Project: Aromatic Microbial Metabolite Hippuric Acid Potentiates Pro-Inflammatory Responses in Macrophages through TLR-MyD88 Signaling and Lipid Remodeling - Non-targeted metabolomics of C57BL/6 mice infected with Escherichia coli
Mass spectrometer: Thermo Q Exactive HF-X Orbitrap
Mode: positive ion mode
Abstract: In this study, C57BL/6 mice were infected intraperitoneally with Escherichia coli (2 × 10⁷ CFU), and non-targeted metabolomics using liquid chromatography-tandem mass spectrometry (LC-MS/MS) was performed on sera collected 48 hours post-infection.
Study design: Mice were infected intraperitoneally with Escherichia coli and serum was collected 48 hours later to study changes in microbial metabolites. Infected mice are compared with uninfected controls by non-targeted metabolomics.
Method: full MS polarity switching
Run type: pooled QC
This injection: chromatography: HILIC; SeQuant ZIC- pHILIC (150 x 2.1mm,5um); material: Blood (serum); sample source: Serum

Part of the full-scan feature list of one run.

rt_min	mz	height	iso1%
8.94	385.0042	1.2e6	-
8.94	213.0945	3.8e5	-
8.96	122.0815	6.5e6	-
8.96	132.0900	4.3e6	-
8.96	189.1238	3.9e6	8
8.96	59.0607	3.5e6	-
8.96	141.1139	3.2e6	-
8.96	217.1300	2.3e6	-
8.96	295.0965	4.3e5	-
8.98	288.0751	2.0e6	-
8.98	108.0447	4.2e5	-
8.98	199.1697	3.7e5	-
8.98	101.0600	3.7e5	-
8.99	712.8315	2.6e6	85
8.99	74.0602	5.2e5	-
8.99	72.0810	4.7e5	-
8.99	310.0572	3.8e5	-
8.99	193.1341	3.7e5	-
8.99	107.0705	3.7e5	-
9.01	85.0479	2.5e6	-
9.01	112.0871	6.6e5	-
9.01	308.0914	5.6e5	-
9.01	304.2485	4.4e5	-
9.01	172.0973	3.1e5	-
9.03	59.0607	3.7e6	-
9.03	308.0979	5.6e5	-
9.03	212.1014	5.6e5	-
9.05	147.0648	2.1e6	-
9.05	326.1086	1.9e6	-
9.05	290.0873	9.4e5	-
9.05	462.1472	3.9e5	-
9.07	348.0906	9.0e5	-
9.07	314.1472	6.2e5	-
9.07	256.1759	4.4e5	-
9.09	80.0496	1.7e6	-
9.09	56.0497	1.3e6	-
9.09	225.0541	7.2e5	-
9.09	329.0057	5.3e5	-
9.09	125.0712	5.2e5	-
9.09	59.0367	4.0e5	-
9.11	85.0286	1.8e6	-
9.11	315.1278	1.3e6	-
9.11	225.1237	8.3e5	-
9.11	89.0599	7.3e5	-
9.11	213.0946	5.7e5	-
9.11	149.1175	4.9e5	-
9.11	536.1662	4.8e5	-
9.11	95.0130	4.7e5	-
9.11	111.0556	4.1e5	-
9.13	190.0714	3.3e6	-
9.13	131.0472	3.0e6	-
9.13	358.1646	2.4e6	20
9.13	147.5967	2.0e6	-
9.13	146.5593	1.7e6	-
9.13	85.0416	1.0e6	-
9.13	82.0653	1.0e6	-
9.13	662.3078	1.0e6	54
9.13	130.4826	9.2e5	-
9.13	129.6198	6.0e5	-
9.13	222.1128	5.5e5	-
9.13	340.1541	3.9e5	-
9.14	112.0396	9.0e5	-
9.14	212.1497	7.8e5	-
9.14	269.1152	7.6e5	-
9.14	265.0241	4.3e5	-
9.14	136.1051	3.6e5	-
9.16	349.0658	7.6e5	-
9.16	151.0483	7.4e5	-
9.16	128.0710	7.4e5	-
9.16	191.0408	6.3e5	-
9.18	90.0916	7.7e5	-
9.18	127.0869	5.8e5	-
9.18	180.1023	5.3e5	-
9.18	193.1340	5.1e5	-
9.20	133.0611	6.4e6	-
9.20	190.1191	4.4e6	10
9.20	130.0386	1.8e6	-
9.20	185.0327	1.0e6	-
9.20	136.0640	7.3e5	-
9.20	212.0897	6.8e5	-
9.20	146.0817	3.7e5	-
9.22	149.0578	4.9e6	-
9.22	149.0640	2.6e6	10
9.22	153.0775	1.8e6	-
9.22	148.0828	1.1e6	-
9.22	173.0925	8.4e5	-
9.22	89.0551	7.3e5	-
9.22	158.1514	3.0e5	-
9.22	230.0963	2.7e5	-
9.24	157.0613	8.0e5	-
9.24	304.2488	4.6e5	-
9.26	249.1086	1.8e6	12
9.26	278.0811	5.7e5	-
9.26	177.1238	5.1e5	-
9.26	280.1628	4.4e5	-
9.26	460.1947	3.3e5	-
9.27	88.0759	4.3e6	-
9.27	599.6157	3.9e6	93
9.27	155.0431	2.3e6	-
9.27	87.0443	3.7e5	-
9.29	126.0554	1.3e6	-
9.31	176.1034	4.3e6	-
9.31	222.0800	2.6e6	10
9.31	195.1232	2.1e6	-
9.31	87.0556	1.6e6	-
9.31	240.1428	5.5e5	-
9.31	163.0717	3.7e5	-
9.31	148.0972	3.0e5	-
9.31	180.1599	3.0e5	-
9.31	134.0582	2.7e5	-
9.33	122.0815	6.6e6	-
9.33	176.0558	2.8e6	-
9.33	190.1079	2.8e6	-
9.33	172.1336	2.3e6	-
9.33	61.0400	1.9e6	-
9.33	116.0345	1.3e6	-
9.33	101.0600	5.5e5	-
9.33	262.0385	4.0e5	-
9.33	168.0693	3.6e5	-
9.33	450.2145	3.2e5	-
9.35	88.0760	5.1e6	-
9.35	59.0607	4.4e6	-
9.35	76.0395	3.1e6	-
9.35	74.0966	1.3e6	-
9.35	245.1138	6.0e5	-
9.35	160.9671	4.0e5	-
9.35	246.9205	3.1e5	-
9.37	239.1396	4.5e6	-
9.37	196.0809	3.9e5	-
9.37	186.0781	2.7e5	-
9.39	176.0558	4.4e6	6
9.39	116.0709	3.7e6	-
9.39	98.0604	3.1e6	-
9.39	216.0637	2.4e6	6
9.39	88.0396	1.6e6	-
9.39	110.0573	1.5e6	-
9.39	212.1004	8.9e5	-
9.39	158.0453	7.0e5	-
9.39	298.0532	6.6e5	-
9.39	164.0808	5.7e5	-
9.39	309.1298	4.8e5	-
9.39	565.9333	4.7e5	85
9.39	238.0456	3.7e5	-
9.39	310.1137	3.5e5	-
9.39	268.0855	2.9e5	-
9.39	373.1645	2.7e5	-
9.41	114.0917	6.1e6	-
9.41	118.0614	1.7e6	-
9.41	184.0587	5.4e5	-
9.41	212.1051	2.8e5	-
9.43	185.0772	1.7e6	-
9.43	185.1851	1.0e6	-
9.43	315.1589	4.3e5	-
9.43	618.1480	3.3e5	-
9.44	285.1199	3.7e6	10
9.44	156.0772	2.2e6	9
9.44	262.0512	1.5e6	-
9.44	110.0716	1.2e6	-
9.44	229.0885	8.4e5	-
9.44	204.1349	5.3e5	-
9.44	210.0881	4.7e5	-
9.44	239.1065	3.8e5	-
9.44	308.0916	3.8e5	-
9.44	114.0610	3.0e5	-
9.46	168.0442	8.5e5	-
9.46	213.0954	7.7e5	-
9.46	247.0929	2.6e5	-
9.48	134.0452	5.4e6	-
9.48	88.0396	2.9e6	-
9.48	60.0447	2.6e6	-
9.48	384.1156	2.5e6	17
9.48	83.0606	1.8e6	-
9.48	79.0433	1.7e6	-
9.48	53.0235	9.1e5	-
9.48	457.1694	8.9e5	16
9.48	150.0765	8.6e5	-
9.48	178.0714	6.6e5	-
9.48	117.0662	6.2e5	-
9.48	77.0429	5.6e5	-
9.48	252.0732	4.5e5	-
9.48	184.0278	3.3e5	-
9.48	255.1345	3.3e5	-
9.48	175.1082	3.0e5	-
9.48	170.0929	2.9e5	-
9.48	63.0485	2.7e5	-
9.50	276.1195	2.8e6	-
9.50	547.5820	2.5e6	80
9.50	214.0997	9.2e5	-
9.50	112.0873	5.5e5	-
9.50	92.0467	2.8e5	-
9.50	212.0859	2.8e5	-
9.52	212.1031	5.4e5	-
9.54	226.0385	6.9e5	-
9.54	70.0652	6.7e5	-
9.54	164.0922	5.1e5	-
9.54	333.1409	4.6e5	-
9.56	135.0422	9.4e5	-
9.56	374.1451	7.4e5	21
9.56	231.0980	6.5e5	-
9.56	85.0287	6.4e5	-
9.56	119.0585	5.5e5	-
9.56	278.0640	4.9e5	-
9.56	163.0605	3.1e5	-
9.56	329.1495	3.1e5	-
9.58	59.0607	4.5e6	-
9.58	98.9845	2.9e6	-
9.58	139.0556	2.4e6	-
9.58	106.0866	2.0e6	-
9.58	145.0500	1.8e6	-
9.58	138.0586	1.3e6	-
9.58	86.0603	1.1e6	-
9.58	176.0838	8.2e5	-
9.58	419.3163	5.0e5	-
9.58	140.0111	4.9e5	-
9.58	190.0497	4.0e5	-
9.58	176.0889	3.6e5	-
9.58	250.9988	3.5e5	-
9.58	642.3257	3.0e5	-
9.59	171.1133	6.5e6	-
9.59	173.0215	5.2e6	-
9.59	195.0034	8.2e5	-
9.59	212.0907	7.1e5	-
9.59	230.9916	4.2e5	-
9.59	225.1320	3.6e5	-
9.59	212.1199	3.2e5	-
9.59	277.1166	3.0e5	-
9.59	96.0447	2.8e5	-
9.59	204.1235	2.7e5	-
9.61	177.1006	3.8e6	10
9.61	114.0553	2.7e6	-
9.61	151.0969	2.6e6	-
9.61	115.0869	2.2e6	-
9.61	387.1914	6.7e5	-
9.61	141.0663	6.4e5	-
9.61	200.1034	5.9e5	-
9.61	95.0607	5.6e5	-
9.61	142.0503	5.1e5	-
9.61	117.0743	3.6e5	-
9.61	188.0559	3.4e5	-
9.61	97.0764	3.2e5	-
9.61	69.0287	2.7e5	-
9.63	351.1992	4.1e6	12
9.63	70.0654	2.2e6	-
9.63	195.1233	2.1e6	-
9.63	133.0975	1.3e6	-
9.63	160.0739	1.0e6	-
9.63	195.0884	7.8e5	-
9.63	158.0928	5.9e5	-
9.63	130.0979	5.4e5	-
9.63	108.0447	3.6e5	-
9.63	175.4255	2.8e5	-
9.63	176.7848	2.7e5	-
9.65	198.0855	5.8e6	6
9.65	298.1015	1.4e6	10
9.65	176.0850	1.0e6	-
9.65	214.0594	5.4e5	-
9.65	176.0898	5.1e5	-
9.65	176.0916	4.8e5	-
9.65	332.1933	4.6e5	-
9.65	246.1454	3.8e5	-
9.65	159.0940	3.1e5	-
9.65	174.1130	2.7e5	-
9.67	84.0447	1.7e6	-
9.67	159.0730	9.7e5	-
9.67	161.0811	7.9e5	-
9.67	241.1552	6.7e5	-
9.67	159.0603	4.4e5	-
9.67	176.1178	4.3e5	-
9.67	642.6603	3.1e5	-
9.67	212.0716	3.0e5	-
9.67	220.0673	2.7e5	-
9.69	114.0917	6.0e6	-
9.69	305.1461	2.1e6	18
9.69	212.0902	6.2e5	-
9.69	332.1570	3.9e5	-
9.69	101.0237	3.3e5	-
9.69	254.0808	2.7e5	-
9.73	116.0710	3.2e6	-
9.73	255.0651	1.4e6	-
9.73	360.1505	3.0e5	-
9.74	365.1062	4.2e5	-
9.74	171.0058	3.6e5	-
9.76	59.0608	4.9e6	-
9.78	130.0504	6.0e6	-
9.78	134.0816	7.3e5	-
9.78	102.1281	6.1e5	-
9.80	212.0440	1.4e6	16
9.80	191.0668	1.4e6	-
9.80	270.1012	7.5e5	22
9.80	277.1401	5.5e5	-
9.84	217.1077	2.3e6	-
9.84	692.5659	3.2e5	-
9.84	692.2121	3.1e5	-
9.84	735.7900	3.0e5	-
9.86	692.3297	4.3e5	-
9.88	735.4757	3.9e5	-
9.88	735.6014	3.8e5	-
9.88	692.4478	3.3e5	-
9.88	692.5076	3.2e5	-
9.88	242.0307	2.7e5	-
9.90	263.0138	2.6e6	5
9.90	175.0832	2.0e6	-
9.90	243.0277	1.7e6	7
9.90	242.0350	1.2e6	12
9.90	271.0279	9.8e5	-
9.90	245.0390	8.2e5	-
9.90	251.0418	6.1e5	-
9.90	735.5378	3.6e5	-
9.90	241.0493	3.3e5	-
9.90	735.4133	2.9e5	-
9.90	278.9877	2.8e5	-
9.91	118.0866	6.2e6	-
9.91	234.0777	1.9e6	9
9.91	278.1255	6.2e5	-
9.91	692.3895	4.3e5	-
9.91	308.0918	4.1e5	-
9.91	692.2714	3.9e5	-
9.91	735.7262	3.4e5	-
9.91	248.0427	2.9e5	-
9.91	172.0722	2.8e5	-
9.93	161.1290	2.1e6	7
9.93	190.9933	3.8e5	-
9.93	253.0090	3.7e5	-
9.93	231.0271	2.7e5	-
9.95	735.6639	3.3e5	-
9.97	114.0917	6.3e6	-
9.97	262.1040	5.1e6	9
9.97	250.0517	3.3e5	-
9.99	59.0608	4.4e6	-
9.99	64.0161	5.4e5	-
9.99	123.0849	3.9e5	-
10.01	171.1133	6.5e6	9
10.01	61.0400	1.8e6	-
10.01	399.1453	7.7e5	16
10.01	221.0773	4.0e5	-
10.03	194.0851	6.1e6	-
10.03	314.1240	2.6e6	13
10.03	164.0744	2.4e6	6
10.03	244.0797	5.7e5	-
10.03	164.0087	5.0e5	-
10.03	220.0042	3.2e5	-
10.05	142.0268	2.8e6	-
10.05	203.0532	2.8e6	6
10.05	156.0772	2.4e6	6
10.05	110.0716	5.3e5	-
10.05	165.0885	3.4e5	-
10.07	97.0288	3.2e5	-
10.10	59.0607	4.5e6	-
10.10	469.1066	4.6e5	-
10.12	358.8767	4.0e5	-
10.14	198.0978	1.7e6	7
10.14	336.8947	9.1e5	-
10.14	152.0710	3.3e5	-
10.16	201.9844	1.1e6	-
10.16	416.8612	7.3e5	-
10.16	298.0531	3.4e5	-
10.16	198.0767	3.1e5	-
10.18	256.9283	6.6e5	-
10.20	483.0158	3.5e6	13
10.20	91.0545	1.8e6	-
10.20	370.0743	1.2e6	12
10.20	143.1183	8.7e5	-
10.20	126.0917	6.8e5	-
10.20	116.1073	5.7e5	-
10.20	580.9929	5.0e5	-
10.20	487.0079	3.1e5	-
10.20	438.8432	2.9e5	-
10.22	190.0504	5.4e5	-
10.22	146.9808	5.2e5	-
10.22	425.9941	4.0e5	-
10.22	449.0779	3.5e5	-
10.24	144.9826	1.3e6	-
10.25	59.0607	4.8e6	-
10.25	109.0288	5.5e5	-
10.29	135.1019	3.8e6	-
10.29	276.1560	2.9e6	12
10.29	130.1594	1.6e6	-
10.29	212.0901	7.0e5	-
10.29	342.1400	3.9e5	-
10.33	278.9103	3.6e5	-
10.35	250.0385	2.7e5	-
10.37	368.0646	2.7e5	-
10.39	176.9620	1.0e6	-
10.39	261.0375	3.7e5	-
10.39	283.0195	2.7e5	-
10.41	194.0851	5.6e6	-
10.41	176.9717	2.6e6	-
10.41	243.0270	4.9e5	-
10.41	428.0801	2.9e5	-
10.46	353.1349	8.3e5	18
10.50	217.1076	2.5e6	-
10.50	290.1715	4.8e5	-
10.52	118.0866	6.4e6	-
10.52	147.0768	6.2e6	-
10.52	194.0851	6.0e6	-
10.52	171.1133	5.5e6	-
10.52	59.0607	5.0e6	-
10.52	132.0771	3.1e6	-
10.52	61.0400	1.9e6	-
10.52	405.1622	9.1e5	23
